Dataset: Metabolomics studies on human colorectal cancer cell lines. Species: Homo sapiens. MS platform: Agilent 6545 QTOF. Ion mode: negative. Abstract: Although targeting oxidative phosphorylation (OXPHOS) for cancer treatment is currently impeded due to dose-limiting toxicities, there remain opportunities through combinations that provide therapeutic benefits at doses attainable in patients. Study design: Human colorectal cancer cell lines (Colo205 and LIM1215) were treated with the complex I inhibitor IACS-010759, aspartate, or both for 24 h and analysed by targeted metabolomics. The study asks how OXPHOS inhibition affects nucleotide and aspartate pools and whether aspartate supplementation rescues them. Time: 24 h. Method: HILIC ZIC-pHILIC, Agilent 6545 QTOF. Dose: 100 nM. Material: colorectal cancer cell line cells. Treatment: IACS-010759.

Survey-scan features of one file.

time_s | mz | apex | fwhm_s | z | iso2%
246 | 836.629 | 2.1e3 | 13 | - | -
246 | 331.176 | 4.6e3 | 38 | - | -
246 | 240.161 | 3.2e3 | 7 | - | -
246 | 644.988 | 3.0e3 | 5 | - | -
246 | 331.199 | 2.7e3 | 41 | - | -
247 | 314.165 | 2.7e3 | 37 | - | -
247 | 557.329 | 2.6e3 | 36 | - | -
247 | 284.288 | 2.5e3 | 9 | - | -
248 | 560.899 | 5.3e3 | 32 | - | -
248 | 250.977 | 2.6e3 | 18 | - | -
249 | 247.454 | 4.3e3 | 12 | - | -
249 | 421.235 | 2.4e3 | 5 | - | -
249 | 224.171 | 2.2e3 | 20 | - | -
250 | 556.326 | 7.4e3 | 39 | - | -
250 | 225.169 | 2.5e3 | 22 | - | -
250 | 436.282 | 3.9e3 | 36 | - | -
250 | 269.173 | 2.7e3 | 8 | - | -
250 | 554.309 | 2.2e3 | 24 | - | -
251 | 747.545 | 3.4e3 | 4 | - | -
252 | 536.531 | 5.1e3 | 7 | - | -
252 | 258.190 | 3.6e3 | 10 | - | -
252 | 862.597 | 2.9e3 | 6 | - | -
252 | 738.505 | 2.6e3 | 4 | - | -
252 | 271.145 | 2.6e3 | 8 | - | -
252 | 285.168 | 2.4e3 | 30 | - | -
253 | 700.558 | 4.6e3 | 6 | - | -
254 | 436.308 | 2.1e3 | 9 | - | -
255 | 258.171 | 7.7e3 | 27 | - | -
255 | 294.199 | 3.5e3 | 15 | - | -
255 | 113.061 | 2.6e3 | 36 | - | -
255 | 478.294 | 6.4e3 | 37 | - | -
255 | 480.333 | 2.6e3 | 14 | - | -
255 | 380.999 | 2.4e3 | 16 | - | -
255 | 419.078 | 2.3e3 | 47 | - | -
256 | 833.562 | 2.5e3 | 8 | - | -
257 | 394.998 | 4.5e3 | 28 | - | -
257 | 257.160 | 3.6e3 | 14 | - | -
257 | 747.546 | 2.9e3 | 11 | - | -
257 | 327.179 | 2.9e3 | 24 | - | -
257 | 850.549 | 2.3e3 | 6 | - | -
257 | 121.030 | 2.2e3 | 24 | - | -
257 | 544.992 | 4.6e3 | 4 | - | -
257 | 240.161 | 3.2e3 | 19 | - | -
257 | 307.164 | 2.6e3 | 3 | - | -
258 | 344.999 | 4.0e3 | 84 | - | -
259 | 66.020 | 3.1e3 | 74 | - | -
259 | 92.025 | 2.5e3 | 6 | - | -
259 | 314.196 | 2.1e3 | 16 | - | -
259 | 66.010 | 6.6e3 | 92 | - | -
259 | 201.112 | 3.1e3 | 38 | - | -
259 | 87.009 | 3.1e3 | 46 | - | -
260 | 225.110 | 4.6e3 | 11 | - | -
261 | 223.170 | 6.1e3 | 82 | - | -
261 | 842.588 | 4.1e3 | 3 | - | -
261 | 361.186 | 4.0e3 | 22 | - | -
261 | 840.568 | 3.0e3 | 14 | - | -
261 | 331.001 | 2.8e3 | 24 | - | -
261 | 299.148 | 2.6e3 | 24 | - | -
261 | 738.517 | 2.5e3 | 18 | - | -
261 | 894.942 | 3.7e3 | 128 | - | -
261 | 258.189 | 3.6e3 | 13 | - | -
261 | 313.190 | 2.7e3 | 8 | - | -
261 | 480.969 | 2.1e3 | 61 | - | -
262 | 239.158 | 6.9e3 | 31 | - | -
262 | 835.572 | 4.7e3 | 18 | - | -
262 | 271.190 | 3.9e3 | 13 | - | -
262 | 213.112 | 3.7e3 | 45 | - | -
263 | 359.202 | 2.7e3 | 22 | - | -
263 | 213.131 | 2.5e3 | 7 | - | -
263 | 740.522 | 2.1e3 | 16 | - | -
263 | 301.123 | 6.7e3 | 16 | - | -
263 | 223.189 | 3.0e3 | 53 | - | -
263 | 262.144 | 2.7e3 | 36 | - | -
263 | 326.031 | 2.4e3 | 34 | - | -
263 | 582.368 | 2.1e3 | 5 | - | -
264 | 225.089 | 8.0e3 | 14 | - | -
264 | 311.187 | 5.2e3 | 5 | - | -
264 | 229.182 | 4.1e3 | 14 | - | -
264 | 287.172 | 2.7e3 | 5 | - | -
265 | 171.102 | 3.2e3 | 35 | - | -
265 | 375.201 | 2.8e3 | 25 | - | -
265 | 240.100 | 6.1e3 | 13 | - | -
265 | 359.170 | 4.1e3 | 26 | - | -
265 | 205.108 | 4.0e3 | 16 | - | -
265 | 240.119 | 3.5e3 | 11 | - | -
265 | 138.020 | 3.2e3 | 73 | - | -
265 | 343.171 | 2.7e3 | 17 | - | -
265 | 255.179 | 2.7e3 | 14 | - | -
265 | 401.171 | 2.6e3 | 3 | - | -
265 | 108.020 | 2.1e3 | 55 | - | -
266 | 317.160 | 8.1e3 | 15 | 1 | -
266 | 317.184 | 4.6e3 | 16 | - | -
266 | 360.237 | 3.2e3 | 15 | - | -
266 | 828.990 | 3.1e3 | 620 | - | -
266 | 329.115 | 2.4e3 | 123 | - | -
266 | 205.124 | 2.3e3 | 6 | - | -
267 | 315.179 | 3.8e3 | 26 | - | -
267 | 840.536 | 3.4e3 | 12 | - | -
267 | 295.002 | 2.7e3 | 20 | - | -
267 | 255.159 | 5.1e3 | 15 | - | -
